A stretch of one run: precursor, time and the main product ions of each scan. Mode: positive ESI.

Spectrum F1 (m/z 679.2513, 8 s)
391.090 : 4
367.140 : 3
366.140 : 19
365.137 : 100
338.107 : 11
337.104 : 43

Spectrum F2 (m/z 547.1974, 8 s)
339.110 : 3
338.108 : 20
337.105 : 100
337.035 : 2
234.082 : 2
233.079 : 13
105.035 : 1

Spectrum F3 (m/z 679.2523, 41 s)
367.142 : 2
366.140 : 21
365.136 : 100
339.112 : 4
338.107 : 13
337.106 : 52
243.097 : 2

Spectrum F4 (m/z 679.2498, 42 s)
367.142 : 4
366.139 : 17
365.137 : 100
365.022 : 2
339.114 : 2
338.106 : 9
337.105 : 59
47.979 : 2

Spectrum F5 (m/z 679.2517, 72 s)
622.021 : 2
391.087 : 2
367.144 : 2
366.139 : 20
365.135 : 100
338.106 : 10
337.104 : 42

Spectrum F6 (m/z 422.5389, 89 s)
292.091 : 4
291.086 : 22
291.033 : 2
273.075 : 3
233.079 : 4
225.111 : 5
207.064 : 17
181.052 : 2
180.987 : 3
179.068 : 3
169.049 : 8
167.025 : 5
165.055 : 11
163.038 : 3
161.062 : 5
149.012 : 6
147.043 : 12
140.042 : 7
139.038 : 100
131.002 : 6
123.043 : 33

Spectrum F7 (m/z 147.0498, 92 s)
105.034 : 100
95.048 : 31
77.038 : 18

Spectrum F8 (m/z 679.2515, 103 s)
367.139 : 4
366.137 : 21
365.135 : 100
365.068 : 2
339.108 : 3
338.110 : 12
337.105 : 63

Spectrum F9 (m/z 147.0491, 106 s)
106.039 : 5
105.034 : 100
95.049 : 39
77.037 : 18

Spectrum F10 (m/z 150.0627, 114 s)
106.035 : 15
105.035 : 100
96.054 : 4
95.048 : 27
77.038 : 16

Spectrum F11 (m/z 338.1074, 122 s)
338.109 : 100
235.049 : 33
217.036 : 35
179.001 : 30
167.024 : 37
149.014 : 27
105.032 : 92

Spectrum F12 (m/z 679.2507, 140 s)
622.024 : 2
367.140 : 5
366.139 : 21
365.135 : 100
338.109 : 8
337.104 : 44
337.048 : 2

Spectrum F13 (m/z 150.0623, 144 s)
150.064 : 5
106.038 : 7
105.035 : 100
96.050 : 4
95.049 : 35
77.038 : 40

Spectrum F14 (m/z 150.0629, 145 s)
106.037 : 9
105.034 : 100
96.050 : 4
95.048 : 32
77.038 : 35

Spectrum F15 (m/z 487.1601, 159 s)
485.200 : 1
371.071 : 1
319.082 : 2
303.069 : 5
302.075 : 17
301.072 : 100
300.993 : 2
299.145 : 1
279.090 : 1
261.064 : 2
251.125 : 1
243.059 : 2
241.142 : 2
226.027 : 2
211.081 : 1
210.082 : 4
209.078 : 41
146.068 : 1
145.060 : 1

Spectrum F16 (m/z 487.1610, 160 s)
485.205 : 2
391.094 : 2
337.105 : 2
319.086 : 3
317.092 : 2
303.070 : 6
302.074 : 15
301.071 : 100
285.065 : 3
261.068 : 2
251.128 : 2
243.051 : 4
241.140 : 4
233.079 : 4
231.059 : 2
226.022 : 2
210.081 : 5
209.078 : 39
197.011 : 2
105.033 : 2

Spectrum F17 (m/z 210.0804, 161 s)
167.074 : 5
151.066 : 11
150.064 : 4
149.059 : 53
106.038 : 6
105.032 : 100
95.047 : 14
77.039 : 6

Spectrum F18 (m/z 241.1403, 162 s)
241.142 : 19
217.069 : 4
147.080 : 5
127.057 : 15
126.054 : 100
119.087 : 5
111.034 : 6
109.066 : 6
105.034 : 17
95.048 : 5

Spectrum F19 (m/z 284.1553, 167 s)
284.154 : 29
266.143 : 21
265.140 : 100
215.020 : 9
179.075 : 9
167.106 : 9
165.089 : 9
160.991 : 10
125.059 : 14
109.065 : 9
108.045 : 9
105.035 : 14

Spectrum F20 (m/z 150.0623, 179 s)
150.062 : 4
143.000 : 7
128.983 : 4
106.036 : 7
105.034 : 100
95.048 : 35
77.038 : 24

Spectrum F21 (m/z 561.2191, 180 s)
405.140 : 5
389.138 : 4
388.135 : 19
387.131 : 100
337.105 : 3
267.074 : 2
251.070 : 2
250.067 : 7
249.064 : 72
232.057 : 4
231.053 : 43
214.046 : 1
213.042 : 10

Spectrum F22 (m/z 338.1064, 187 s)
338.108 : 100
249.112 : 57
215.058 : 45
187.076 : 40
181.051 : 48
125.060 : 36
105.035 : 44

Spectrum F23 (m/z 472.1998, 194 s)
472.200 : 100
470.242 : 2
469.232 : 5
456.192 : 3
455.189 : 13
454.189 : 46
426.192 : 3
409.235 : 2
408.240 : 6
391.226 : 2
390.227 : 6
362.232 : 2
267.151 : 3
265.141 : 3
265.107 : 6
261.107 : 4
259.081 : 2
251.123 : 1
247.090 : 2
241.103 : 1
239.123 : 2
233.076 : 3
225.104 : 1
211.130 : 2
199.144 : 2
197.110 : 2
181.049 : 2
172.117 : 2
172.101 : 1
171.091 : 7
158.083 : 4
149.059 : 1
116.052 : 2
105.032 : 2

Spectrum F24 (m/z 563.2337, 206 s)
563.234 : 8
342.122 : 2
337.101 : 4
321.112 : 3
320.109 : 14
319.105 : 100
305.133 : 2
303.096 : 1
302.097 : 5
301.094 : 35
299.094 : 1
285.129 : 2
281.089 : 2
267.154 : 4
264.082 : 2
263.078 : 23
261.041 : 1
247.092 : 5
246.075 : 2
245.069 : 13
227.058 : 4

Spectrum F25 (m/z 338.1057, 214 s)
338.108 : 100
321.169 : 31
267.155 : 38
263.078 : 29
245.070 : 44
235.092 : 26
227.056 : 33
217.073 : 27
156.080 : 27
149.058 : 27
144.079 : 57
130.066 : 29
110.069 : 56
109.063 : 43

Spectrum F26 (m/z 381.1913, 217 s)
381.190 : 100
379.174 : 20
365.196 : 9
363.173 : 7
359.178 : 5
277.093 : 14
252.078 : 4
251.082 : 5
249.115 : 8
233.069 : 7
225.108 : 4
207.054 : 9
196.088 : 6
177.109 : 4
163.028 : 5
149.057 : 7
137.094 : 5
133.084 : 9
123.044 : 6
89.059 : 8

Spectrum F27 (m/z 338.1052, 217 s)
338.105 : 100
336.183 : 50
282.047 : 36
281.044 : 35
267.152 : 44
257.035 : 37
256.118 : 28
249.149 : 34
247.085 : 37
221.076 : 27
215.020 : 57
197.012 : 46
183.091 : 41
170.057 : 43
163.071 : 32
156.078 : 62
153.088 : 27
149.018 : 46
144.077 : 75
128.066 : 28
110.071 : 84
109.064 : 31
107.090 : 27
105.034 : 72
99.044 : 34

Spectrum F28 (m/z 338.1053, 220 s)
338.105 : 100
336.216 : 45
336.183 : 54
319.193 : 18
318.202 : 23
303.203 : 15
300.190 : 19
269.068 : 14
267.155 : 23
235.097 : 19
226.080 : 14
197.011 : 19
191.107 : 15
181.124 : 19
181.034 : 20
178.999 : 16
170.056 : 61
169.050 : 15
167.105 : 18
163.111 : 24
155.035 : 17
149.014 : 16
137.091 : 22
137.060 : 23
131.000 : 16
121.099 : 23
109.028 : 17
105.031 : 20
95.050 : 18

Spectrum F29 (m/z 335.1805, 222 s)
286.066 : 6
285.062 : 50
268.055 : 4
267.052 : 34
249.041 : 7
241.037 : 2
233.030 : 3
232.066 : 2
231.071 : 6
230.068 : 100
225.063 : 10
219.015 : 1
216.024 : 4
215.021 : 52
208.057 : 1
207.052 : 15
198.014 : 3
197.010 : 36
181.037 : 14
180.003 : 2
179.000 : 22
164.030 : 1
163.026 : 19
160.990 : 10
150.062 : 2
149.058 : 18
145.016 : 9
137.011 : 1
119.000 : 2
106.036 : 6
105.032 : 83
100.989 : 2
95.048 : 3
77.038 : 2

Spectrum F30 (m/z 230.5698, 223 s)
219.014 : 2
217.022 : 2
216.024 : 7
215.021 : 83
202.013 : 1
201.003 : 2
198.014 : 6
197.010 : 62
184.000 : 1
181.036 : 4
180.004 : 3
179.000 : 34
165.990 : 1
163.025 : 6
161.994 : 1
160.990 : 16
150.061 : 6
149.058 : 44
145.016 : 3
137.010 : 2
119.001 : 3
117.000 : 3
106.036 : 10
105.033 : 100
100.990 : 2
95.048 : 12
77.037 : 7
56.965 : 2

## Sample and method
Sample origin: Homo sapiens
Mass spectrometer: maXis
Preparation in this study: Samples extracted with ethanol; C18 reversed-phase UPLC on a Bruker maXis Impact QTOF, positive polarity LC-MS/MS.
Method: C18 RP-UPLC maXis Impact positive mode
Clinical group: healthy late preterm infant
Material: feces
